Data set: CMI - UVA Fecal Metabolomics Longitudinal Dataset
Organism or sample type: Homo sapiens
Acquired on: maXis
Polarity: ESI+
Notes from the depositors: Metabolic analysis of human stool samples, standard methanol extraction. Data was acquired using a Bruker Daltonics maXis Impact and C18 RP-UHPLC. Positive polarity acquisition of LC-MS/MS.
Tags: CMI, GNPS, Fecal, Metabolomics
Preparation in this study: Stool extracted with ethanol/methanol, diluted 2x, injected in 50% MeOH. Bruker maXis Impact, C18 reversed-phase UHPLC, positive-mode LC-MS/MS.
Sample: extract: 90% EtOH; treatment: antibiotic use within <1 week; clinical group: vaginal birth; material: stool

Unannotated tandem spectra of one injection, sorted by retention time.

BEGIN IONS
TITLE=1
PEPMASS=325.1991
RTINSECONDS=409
81.0691 132
83.0890 101
85.1070 72
109.0659 78
109.1033 81
178.9864 72
204.9961 87
217.1675 76
227.1416 72
237.1124 72
260.9120 83
273.2610 72
299.0673 72
325.1980 999
END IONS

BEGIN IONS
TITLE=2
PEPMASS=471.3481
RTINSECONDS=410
81.0703 341
105.0734 324
125.0577 384
135.1195 320
137.1304 337
147.1163 380
149.1309 316
161.1319 346
191.1804 999
203.1495 427
203.1797 521
221.1517 307
363.2582 324
411.3204 299
END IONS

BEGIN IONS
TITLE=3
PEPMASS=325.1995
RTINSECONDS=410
85.1025 104
107.0444 92
111.0476 131
121.1088 134
134.9651 102
137.0580 146
193.0872 97
262.9031 119
265.2484 117
281.2832 149
293.1547 104
307.2944 97
323.1460 233
325.1988 999
END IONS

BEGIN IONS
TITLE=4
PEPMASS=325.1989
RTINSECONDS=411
111.0777 389
123.0818 239
133.0997 239
135.1147 283
136.9970 251
169.0177 327
176.9627 251
226.2157 283
265.2542 565
279.9097 239
282.2344 270
282.2781 509
290.1471 270
323.2553 999
END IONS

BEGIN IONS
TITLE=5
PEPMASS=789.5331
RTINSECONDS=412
138.0557 41
167.0146 46
184.0735 129
365.1238 77
375.1775 59
441.2768 42
481.3331 41
487.3033 62
785.4781 67
785.5780 120
786.4633 48
786.5010 41
787.4923 84
789.5331 999
END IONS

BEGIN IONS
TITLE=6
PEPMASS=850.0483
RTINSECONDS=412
212.9100 117
227.9272 180
228.9061 83
246.9179 102
248.9211 104
320.9172 114
348.9730 84
509.2801 215
563.9637 88
675.9811 98
676.0042 98
808.0065 999
809.0074 155
847.5256 126
END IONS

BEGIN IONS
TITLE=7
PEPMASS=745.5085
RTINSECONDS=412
123.0406 31
219.1759 33
227.1257 26
306.2812 25
417.2995 30
429.2504 27
557.4023 25
709.4673 28
741.4387 35
742.3397 25
742.4827 35
742.5569 52
743.4906 58
745.5073 999
END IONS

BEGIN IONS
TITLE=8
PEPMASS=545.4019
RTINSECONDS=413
81.0686 42
263.0459 274
264.0527 70
291.1174 36
319.1120 214
320.1189 49
375.1714 264
431.2321 176
432.2323 64
487.2987 173
488.3051 40
543.1806 37
543.3885 64
545.4023 999
END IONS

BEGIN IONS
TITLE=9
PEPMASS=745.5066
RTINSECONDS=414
124.0882 28
159.1121 30
195.1133 40
203.0583 30
306.2847 45
307.2881 29
367.1983 33
397.3636 47
417.3170 30
478.3174 30
709.2896 31
741.4368 38
743.5037 48
745.5084 999
END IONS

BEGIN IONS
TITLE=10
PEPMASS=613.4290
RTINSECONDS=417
109.1023 71
121.0646 62
146.1011 46
241.0457 52
394.3544 110
411.3625 60
412.3680 78
413.3612 77
430.3830 48
465.2867 115
553.3128 42
610.3675 56
611.4025 136
613.4274 999
END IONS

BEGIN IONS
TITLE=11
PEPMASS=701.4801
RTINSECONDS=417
133.0999 46
184.0716 138
216.1342 54
242.1604 35
261.1431 38
338.1007 38
369.2528 33
506.1941 35
693.8242 33
698.4294 64
698.5004 35
699.4006 35
699.4421 46
701.4802 999
END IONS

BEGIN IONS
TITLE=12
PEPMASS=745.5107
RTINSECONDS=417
76.9344 37
86.0981 43
97.0668 57
111.0789 41
207.1008 37
209.0541 37
260.1445 42
283.1176 42
368.2220 42
720.6812 37
742.4109 37
742.5253 41
743.4540 62
745.5091 999
END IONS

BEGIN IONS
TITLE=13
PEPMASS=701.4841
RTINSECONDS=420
95.0857 100
153.0274 62
183.1020 45
194.1183 53
220.1527 56
227.1252 67
337.1122 52
371.2516 46
399.2076 47
407.0502 46
697.9550 52
699.4274 56
699.4871 73
701.4858 999
END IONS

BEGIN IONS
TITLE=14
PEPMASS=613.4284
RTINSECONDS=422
115.0529 25
145.1005 28
153.0891 24
165.0649 24
199.0727 33
394.3687 27
411.3657 62
412.3708 42
445.1374 24
493.3315 24
577.4232 33
610.3715 39
611.9003 23
613.4294 999
END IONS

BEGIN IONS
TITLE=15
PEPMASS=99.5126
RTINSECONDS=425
78.9989 188
79.9940 53
88.0048 925
89.0012 180
89.9495 47
93.9977 63
97.0106 999
98.0078 230
END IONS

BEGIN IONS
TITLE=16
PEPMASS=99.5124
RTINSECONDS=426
79.0003 203
84.9453 48
88.0031 340
89.0030 78
92.9461 40
95.9711 74
97.0102 999
98.0057 102
END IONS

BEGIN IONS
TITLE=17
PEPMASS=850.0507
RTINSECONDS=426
175.9880 122
185.9536 69
228.9100 63
243.9451 105
245.9384 176
247.9301 110
319.9375 74
563.9771 68
655.9707 79
675.9816 152
807.9980 999
809.0023 149
847.5660 87
850.0558 85
END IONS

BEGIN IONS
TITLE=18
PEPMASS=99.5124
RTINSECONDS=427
78.0003 49
78.9979 159
82.0642 52
83.9975 67
88.0041 563
92.0021 52
92.9509 49
96.0095 58
97.0089 999
97.0291 73
98.0066 238
END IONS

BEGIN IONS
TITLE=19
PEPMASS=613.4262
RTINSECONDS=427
107.0809 24
121.0883 26
145.1005 25
185.0548 26
213.0686 26
215.1469 26
284.0952 30
295.2510 25
317.1821 50
610.3473 31
610.3825 54
611.2882 36
611.4403 33
613.4301 999
END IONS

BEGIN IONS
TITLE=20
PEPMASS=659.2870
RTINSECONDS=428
179.1115 65
197.1334 65
215.8649 69
230.9799 72
242.1505 110
256.1686 70
279.2308 67
337.0255 111
341.2012 65
377.1573 69
481.3695 69
596.3591 95
657.4550 927
659.2917 999
END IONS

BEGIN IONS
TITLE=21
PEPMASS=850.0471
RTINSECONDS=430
175.9912 46
227.9241 117
228.9086 77
229.9255 50
235.1727 54
245.9353 58
246.9287 53
675.9917 73
676.9868 54
693.9966 45
807.9994 999
809.0037 173
847.5498 51
850.0480 65
END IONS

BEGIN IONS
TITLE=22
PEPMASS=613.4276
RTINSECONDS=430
97.0664 62
179.0754 57
194.1185 85
269.1345 95
317.1701 62
337.0970 72
355.0670 61
387.2337 74
467.3712 58
486.3238 86
610.3735 136
611.3676 78
611.4068 85
613.4342 999
END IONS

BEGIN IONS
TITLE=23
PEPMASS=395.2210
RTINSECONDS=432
126.9697 203
170.9962 336
174.9888 265
176.9827 275
185.0108 221
189.0078 298
229.0746 193
313.1648 334
331.1791 431
333.1769 393
349.1941 426
351.1931 334
367.2003 999
369.1942 180
END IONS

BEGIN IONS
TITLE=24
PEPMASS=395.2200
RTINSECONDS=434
140.9904 243
143.0008 231
174.9906 512
184.9867 318
189.0070 343
191.0031 239
313.1725 358
331.1829 877
332.1888 248
333.1779 408
349.1903 916
351.1931 270
367.1977 999
369.1982 348
END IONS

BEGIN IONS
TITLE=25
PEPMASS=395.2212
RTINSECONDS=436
130.9991 106
174.9880 217
177.0007 96
184.9810 100
203.0206 138
313.1734 161
331.1754 511
333.1758 100
349.1886 480
350.1898 145
351.1841 234
367.2005 999
368.2029 145
369.1877 134
END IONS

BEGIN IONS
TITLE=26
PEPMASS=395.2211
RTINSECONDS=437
154.9876 303
155.0111 223
174.9881 522
184.9850 363
189.0028 291
211.0793 223
257.0894 250
313.1417 223
314.1770 394
333.1739 250
349.1849 795
367.1957 999
368.2061 314
369.1989 314
END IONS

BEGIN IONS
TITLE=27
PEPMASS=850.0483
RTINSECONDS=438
175.9855 61
212.9178 59
227.9248 113
246.9207 64
248.9150 58
299.9258 69
337.1009 90
348.9710 62
675.9791 82
808.0003 999
808.9990 234
809.9930 68
847.5775 72
850.0458 90
END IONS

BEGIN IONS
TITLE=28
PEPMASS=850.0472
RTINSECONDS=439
89.0592 62
175.9860 49
212.9171 48
225.9341 62
245.9364 85
250.9102 52
299.9235 47
319.9298 62
500.9798 51
675.9894 102
807.9999 999
809.0021 202
847.5505 46
850.0536 82
END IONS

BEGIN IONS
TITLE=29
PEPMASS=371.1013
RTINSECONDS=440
91.0552 235
97.0675 215
250.9656 256
266.9948 363
268.9755 462
281.0513 272
285.0102 999
286.0099 413
287.0138 231
299.0623 215
307.1358 206
331.3077 681
355.0753 396
356.0687 603
END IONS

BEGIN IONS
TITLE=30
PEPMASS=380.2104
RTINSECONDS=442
130.9983 328
140.9873 300
143.0009 344
169.0097 375
170.9971 416
174.9892 439
185.0126 280
189.0054 999
199.0264 494
203.0212 552
223.1011 266
337.1634 549
339.1832 727
357.1939 413
END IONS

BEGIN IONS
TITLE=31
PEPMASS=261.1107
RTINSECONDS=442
81.0682 95
165.1682 62
170.9932 89
210.8796 186
220.8788 83
251.8920 41
261.1123 999
END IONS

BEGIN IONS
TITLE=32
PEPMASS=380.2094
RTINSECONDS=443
131.0020 562
155.0156 416
169.0138 437
170.9999 416
174.9892 562
184.9882 416
185.0114 999
189.0060 609
203.0228 588
255.0950 487
335.1544 407
337.1654 428
339.1829 991
357.1956 600
END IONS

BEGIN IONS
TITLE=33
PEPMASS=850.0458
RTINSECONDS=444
175.9885 94
227.9285 50
228.9089 50
245.9418 68
246.9241 58
247.9264 64
543.9579 58
655.9688 67
675.9809 165
807.9408 57
808.0007 999
809.0077 130
847.5554 52
850.0410 57
END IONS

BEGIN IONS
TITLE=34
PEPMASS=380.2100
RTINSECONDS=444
140.9851 781
174.9900 738
185.0145 634
187.0014 377
189.0087 999
205.0191 361
213.0421 519
223.1005 452
241.0691 654
243.0690 452
255.0857 353
337.1702 777
339.1859 710
357.2011 936
END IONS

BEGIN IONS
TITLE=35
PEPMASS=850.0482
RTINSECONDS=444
182.9722 94
227.9269 109
228.9104 76
245.9422 84
248.9184 121
319.9409 81
543.9511 93
563.9714 101
635.9807 61
655.9754 97
675.9857 148
808.0013 999
809.0152 240
850.0459 81
END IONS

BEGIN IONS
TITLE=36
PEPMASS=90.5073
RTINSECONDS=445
86.4000 133
88.0036 999
88.0255 344
END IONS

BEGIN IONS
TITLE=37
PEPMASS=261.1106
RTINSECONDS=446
115.9664 230
123.0427 166
138.1078 124
142.0145 120
174.0891 120
208.8930 106
214.2126 113
233.8676 106
234.8915 117
238.0072 81
256.9106 81
261.1136 999
END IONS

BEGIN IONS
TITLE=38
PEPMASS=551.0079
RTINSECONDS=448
95.0110 268
115.9654 684
119.9528 264
151.0735 264
249.1132 287
321.1684 301
415.9853 291
471.9902 287
480.9893 398
527.9895 314
529.4857 264
536.9979 314
548.3563 259
549.3816 999
END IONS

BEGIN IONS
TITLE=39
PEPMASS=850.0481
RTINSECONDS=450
165.9401 37
182.9669 49
227.9262 89
228.9134 38
236.9630 40
246.9170 39
247.9267 38
248.9141 42
320.9254 56
544.9642 42
675.9792 102
808.0026 999
809.0212 141
850.0443 101
END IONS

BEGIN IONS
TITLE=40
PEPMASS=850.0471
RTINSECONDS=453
227.9259 125
228.9076 72
236.9628 49
245.9372 66
246.9235 43
247.9314 53
248.9225 45
337.1216 42
449.3250 45
655.9812 53
675.9739 69
807.9984 999
809.0090 138
850.0522 80
END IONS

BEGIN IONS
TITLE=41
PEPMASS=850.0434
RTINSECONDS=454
182.9684 40
185.9518 48
227.9247 51
228.9117 37
245.9357 120
247.9336 36
299.9235 56
337.1033 39
675.9743 43
676.9894 38
695.9863 37
808.0007 999
808.9998 106
850.0344 83
END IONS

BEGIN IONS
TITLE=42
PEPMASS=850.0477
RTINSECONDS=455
164.9644 47
175.9887 49
212.9141 56
227.9261 63
228.9114 92
245.9348 69
246.9199 61
337.1065 126
407.3046 42
451.9543 43
675.9848 93
693.9937 41
807.9986 999
809.0045 119
END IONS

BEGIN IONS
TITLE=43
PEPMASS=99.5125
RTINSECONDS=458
78.9977 89
79.9945 87
88.0045 999
89.0027 140
92.9446 153
97.0102 890
END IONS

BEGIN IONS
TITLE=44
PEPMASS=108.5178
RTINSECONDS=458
79.0002 191
87.0068 149
88.0045 177
97.0094 999
98.9610 173
100.0178 201
106.0168 177
END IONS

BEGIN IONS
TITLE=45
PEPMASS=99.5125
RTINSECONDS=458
79.0014 106
84.9430 88
88.0044 999
89.0016 426
90.0386 62
97.0092 903
98.0076 194
END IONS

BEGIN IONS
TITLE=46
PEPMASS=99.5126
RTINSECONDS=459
78.9986 208
88.0037 999
88.9999 76
94.0002 65
97.0098 817
98.0030 231
END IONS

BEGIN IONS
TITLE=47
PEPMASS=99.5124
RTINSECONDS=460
76.9365 49
78.9977 103
79.9988 81
88.0042 887
96.0092 81
97.0098 999
97.0867 34
98.0086 705
END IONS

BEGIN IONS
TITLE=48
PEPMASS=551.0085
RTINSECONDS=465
83.0509 322
115.9647 626
117.9561 392
199.1363 443
224.9275 285
261.8885 316
263.1703 322
399.3022 379
480.9851 600
527.9969 999
528.4875 461
548.3668 392
549.3381 544
549.3817 600
END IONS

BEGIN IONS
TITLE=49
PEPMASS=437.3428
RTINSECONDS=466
93.0701 59
95.0838 71
109.1027 54
121.0983 64
123.0805 64
135.1175 66
137.1332 63
149.0984 103
159.1159 114
177.1698 76
187.1449 126
213.1247 64
381.3136 57
437.3433 999
END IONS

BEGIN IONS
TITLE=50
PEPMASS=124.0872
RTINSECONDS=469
101.9486 57
115.9643 159
116.9290 71
116.9717 391
124.0893 999
END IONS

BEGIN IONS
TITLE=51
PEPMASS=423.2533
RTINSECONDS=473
152.9945 306
170.9964 384
174.9907 309
184.9883 233
189.0034 293
195.0672 255
199.0289 287
201.0190 309
213.0026 214
341.1970 359
359.2099 460
377.2231 558
379.2157 353
395.2333 999
END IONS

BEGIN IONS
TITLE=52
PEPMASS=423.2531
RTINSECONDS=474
116.9839 418
145.0126 250
170.9944 276
172.9887 219
174.9917 581
176.9871 366
189.0056 490
341.2019 236
359.2089 999
361.2061 452
377.2211 999
379.2167 230
395.2273 639
397.2257 527
END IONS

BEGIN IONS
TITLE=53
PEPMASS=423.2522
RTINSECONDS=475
116.9727 408
118.9818 324
123.0456 523
155.0044 360
169.0159 416
173.0011 340
174.9873 488
189.0055 448
203.0161 320
359.2124 851
377.2180 999
379.2155 503
395.2252 847
397.2316 336
END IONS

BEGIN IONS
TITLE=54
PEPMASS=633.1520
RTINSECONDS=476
89.0621 84
123.0429 114
149.0443 95
223.0587 113
225.0654 87
227.0399 197
299.0574 103
299.0875 122
301.0593 82
357.0684 146
373.1018 155
617.4550 84
631.3504 86
633.1470 999
END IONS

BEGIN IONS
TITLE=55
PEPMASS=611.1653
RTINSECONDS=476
138.0534 271
223.0621 391
225.0416 507
250.9682 204
266.9992 293
285.0075 363
299.0612 293
355.0717 999
356.0684 335
357.0662 254
359.0325 194
371.1082 529
372.1041 188
609.3588 539
END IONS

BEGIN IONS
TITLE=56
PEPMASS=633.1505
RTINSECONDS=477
123.0415 41
167.0548 51
223.0628 35
225.0465 38
251.9745 34
265.0169 28
267.0028 35
268.9995 34
285.0144 47
357.0659 97
373.1000 93
631.3397 29
631.4514 77
633.1503 999
END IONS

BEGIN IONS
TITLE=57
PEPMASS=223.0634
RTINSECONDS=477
114.9338 434
117.9834 592
119.0122 552
137.9608 500
153.0881 447
167.1470 539
177.1324 408
183.0939 421
190.9966 408
200.9697 762
207.0325 999
209.0103 789
211.0075 526
223.0639 683
END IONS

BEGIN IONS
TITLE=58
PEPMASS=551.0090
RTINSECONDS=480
85.1005 590
115.9654 913
133.9715 401
185.9459 409
186.9547 503
197.0776 370
229.9274 622
409.1166 338
424.9902 755
425.4797 441
497.4718 338
527.9936 433
548.4348 386
549.3780 999
END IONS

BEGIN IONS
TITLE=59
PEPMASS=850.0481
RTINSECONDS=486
175.9866 53
225.9310 60
227.9227 67
245.9367 87
299.9296 54
319.9322 63
359.9463 56
451.9550 62
563.9582 54
675.9805 96
807.9983 999
809.0016 272
810.0003 58
850.0467 161
END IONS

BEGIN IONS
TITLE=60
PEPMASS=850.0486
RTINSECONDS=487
175.9879 57
225.9311 50
226.9127 78
227.9300 87
228.9097 81
229.9226 59
245.9386 92
248.9151 51
462.0001 52
563.9617 79
675.9814 170
808.0031 999
808.9996 211
850.0530 118
END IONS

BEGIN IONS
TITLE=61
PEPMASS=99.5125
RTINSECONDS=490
76.9336 101
83.9958 115
88.0040 621
97.0101 999
98.0069 211
END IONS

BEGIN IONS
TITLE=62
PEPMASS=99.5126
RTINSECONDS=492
76.9338 43
79.0015 222
79.9967 105
88.0052 573
89.0035 142
92.9997 72
97.0098 999
97.9508 76
98.0067 525
END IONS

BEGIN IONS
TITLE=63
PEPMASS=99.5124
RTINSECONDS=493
78.9978 211
81.9359 32
84.9441 78
84.9966 53
88.0041 490
89.0014 61
97.0098 999
97.0756 65
98.0080 368
END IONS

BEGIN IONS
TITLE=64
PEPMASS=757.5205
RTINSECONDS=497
83.0856 34
108.0885 39
184.0765 35
193.0999 39
251.1713 35
295.1932 54
302.2085 31
412.7724 33
447.2942 42
507.3280 34
637.4980 38
647.8478 38
735.4863 34
757.5159 999
END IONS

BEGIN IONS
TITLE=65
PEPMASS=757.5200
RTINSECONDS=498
123.0428 28
140.0753 24
173.1232 26
184.0740 43
186.1218 28
199.1243 28
215.1494 88
244.1605 30
265.0941 26
365.1421 29
447.2928 24
738.5101 33
739.4959 27
757.5192 999
END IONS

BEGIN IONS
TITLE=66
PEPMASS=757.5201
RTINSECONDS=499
81.0308 51
117.0907 39
184.0760 44
186.1257 32
215.1441 30
273.1969 32
277.2196 20
389.2487 26
563.3661 30
563.4161 27
594.5284 21
750.1112 21
755.6335 29
757.5185 999
END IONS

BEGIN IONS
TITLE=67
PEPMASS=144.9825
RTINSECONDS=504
76.9332 169
93.9550 139
99.9685 120
103.9545 188
106.0065 146
117.9585 105
118.9487 109
118.9657 173
121.9655 999
123.9636 259
131.9656 443
132.0052 128
134.9635 131
144.9858 552
END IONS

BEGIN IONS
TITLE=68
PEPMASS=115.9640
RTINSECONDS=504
92.9483 225
115.9653 999
END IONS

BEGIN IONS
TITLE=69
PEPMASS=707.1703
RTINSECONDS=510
173.1286 70
184.0751 214
225.0452 78
266.0139 66
285.0103 87
299.0793 96
300.0627 87
356.0706 97
365.1335 195
372.1034 110
373.1034 178
429.0873 67
430.0991 70
707.1730 999
END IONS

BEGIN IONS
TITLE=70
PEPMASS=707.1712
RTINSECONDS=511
93.0695 357
100.0489 285
157.1156 285
184.0736 690
223.0597 388
241.9442 351
284.0271 279
285.0157 297
356.0732 363
365.1338 999
579.9792 388
622.0201 279
641.6851 260
707.1629 751
END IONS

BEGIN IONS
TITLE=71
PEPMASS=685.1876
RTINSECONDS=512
135.0921 274
149.0511 509
153.0959 264
167.0578 235
225.0485 255
285.0090 514
300.0640 235
341.0189 245
355.0671 999
357.0705 240
371.0990 303
421.1396 230
429.0941 543
430.0847 408
END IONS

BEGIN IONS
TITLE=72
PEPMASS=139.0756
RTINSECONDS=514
80.9304 90
95.0502 147
97.0660 104
111.0823 154
115.9647 129
116.9712 340
118.9660 115
119.9559 104
135.9677 111
139.0783 999
END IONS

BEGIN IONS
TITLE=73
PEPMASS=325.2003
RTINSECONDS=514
123.0429 207
204.8637 227
220.8706 219
233.8976 326
240.8564 195
243.8855 454
251.9126 275
253.9108 314
261.8932 713
262.8926 239
279.9091 756
280.9102 283
281.8994 235
325.1978 999
END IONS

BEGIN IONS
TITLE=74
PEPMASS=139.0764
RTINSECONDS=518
95.0852 68
112.9533 30
116.9734 146
117.9611 103
121.0784 87
126.9677 118
134.9850 30
139.0758 999
END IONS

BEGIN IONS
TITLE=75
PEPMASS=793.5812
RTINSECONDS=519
87.0471 239
99.0814 680
101.0971 501
108.0857 862
115.0741 415
117.0903 740
118.0952 303
137.1065 651
157.1239 412
166.1261 437
173.1194 377
175.1330 999
204.1546 223
233.1743 450
END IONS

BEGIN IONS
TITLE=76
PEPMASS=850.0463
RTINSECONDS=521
227.9254 61
232.9212 29
245.9348 51
248.9163 28
299.9269 35
319.9350 37
359.9468 36
391.9309 24
563.9667 49
583.9783 29
675.9789 102
808.0022 999
809.0043 153
850.0399 75
END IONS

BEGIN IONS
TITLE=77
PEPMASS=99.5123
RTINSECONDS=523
78.9977 275
79.9970 131
83.9975 135
88.0041 650
93.0037 112
95.1148 96
97.0095 999
98.0081 266
END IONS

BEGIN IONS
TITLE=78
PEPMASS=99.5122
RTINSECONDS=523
78.9992 223
88.0050 576
88.9863 59
89.0021 60
97.0101 999
97.0355 85
98.0090 477
END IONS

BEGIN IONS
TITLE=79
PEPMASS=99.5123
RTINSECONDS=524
76.9301 29
78.9998 86
79.9966 51
83.9988 35
88.0043 453
89.0025 122
92.9462 46
97.0104 999
97.1004 25
97.1314 13
98.0059 157
END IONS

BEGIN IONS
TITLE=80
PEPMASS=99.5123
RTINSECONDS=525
78.9985 139
79.9971 28
84.9476 37
88.0041 539
89.0030 133
96.9834 39
97.0090 999
98.0058 174
END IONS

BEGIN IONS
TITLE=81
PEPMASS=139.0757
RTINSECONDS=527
79.0195 43
116.9712 191
118.9673 92
120.9619 56
126.9680 59
139.0771 999
END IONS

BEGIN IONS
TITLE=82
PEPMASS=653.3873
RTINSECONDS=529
264.2691 413
265.2684 100
282.2780 138
337.1060 468
338.1103 107
403.1895 60
411.3685 137
412.3734 75
491.4394 58
614.6335 78
633.6312 86
651.4377 80
651.4729 81
653.3918 999
END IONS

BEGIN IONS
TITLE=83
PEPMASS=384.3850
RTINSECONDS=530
85.1008 265
97.0654 285
99.0457 116
125.1349 192
128.1070 243
137.0567 185
170.1561 123
183.0575 116
310.3517 116
338.3208 145
353.8300 129
366.3714 205
382.4123 127
384.3874 999
END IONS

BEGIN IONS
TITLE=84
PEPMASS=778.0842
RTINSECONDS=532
225.9285 127
235.9734 69
241.9467 64
243.9393 89
245.9384 114
246.9215 94
297.9345 145
449.9504 65
561.9689 69
693.9951 999
694.9925 216
695.9939 67
736.0455 268
774.5622 73
END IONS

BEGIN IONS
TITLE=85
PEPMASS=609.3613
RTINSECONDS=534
122.1077 61
123.0427 49
165.0968 70
183.0986 45
245.1620 45
259.1202 50
267.0013 45
271.1496 50
349.2007 62
405.3498 70
409.2323 48
441.2875 67
533.3872 47
609.3620 999
END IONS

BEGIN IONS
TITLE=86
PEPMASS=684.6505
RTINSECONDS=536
146.9417 84
264.2646 173
265.2617 102
266.2604 94
270.2792 90
282.2767 491
283.2858 139
443.7845 100
648.6454 92
666.6371 999
667.5355 159
667.6451 444
668.6400 179
684.6552 716
END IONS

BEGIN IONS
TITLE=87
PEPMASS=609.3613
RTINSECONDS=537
81.0293 96
93.0715 111
111.0824 61
115.0881 63
151.0417 63
250.9690 67
258.1041 82
279.1607 69
547.9948 70
564.3828 61
606.4382 81
606.5685 61
607.4491 117
609.3649 999
END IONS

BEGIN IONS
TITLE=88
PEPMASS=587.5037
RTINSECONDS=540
125.0961 180
146.9178 91
153.0851 122
154.0560 103
190.9035 98
205.1091 108
245.1336 154
247.2422 161
296.0949 96
303.1498 98
311.2975 105
567.4659 150
585.4669 122
587.5009 999
END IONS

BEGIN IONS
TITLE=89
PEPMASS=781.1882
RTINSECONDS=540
226.0565 67
243.9400 87
265.0189 60
297.0932 58
371.1039 84
372.1047 74
373.0932 69
430.0912 75
449.9617 88
693.9908 999
694.9775 60
736.0353 278
779.5122 55
781.1893 313
END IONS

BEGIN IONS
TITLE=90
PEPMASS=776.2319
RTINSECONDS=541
223.0600 141
225.0435 171
225.9348 154
267.0002 245
281.0533 109
285.0104 194
299.0594 233
355.0714 317
356.0687 120
371.1023 190
372.1006 113
429.9547 112
430.0916 112
693.9883 999
END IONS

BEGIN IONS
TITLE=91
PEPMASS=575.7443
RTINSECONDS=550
81.0307 540
87.0425 277
99.0819 338
108.0853 999
117.0925 909
137.1078 699
157.1214 384
175.1338 603
186.1250 329
195.1523 359
224.1697 235
233.1763 308
389.2517 453
563.3790 239
END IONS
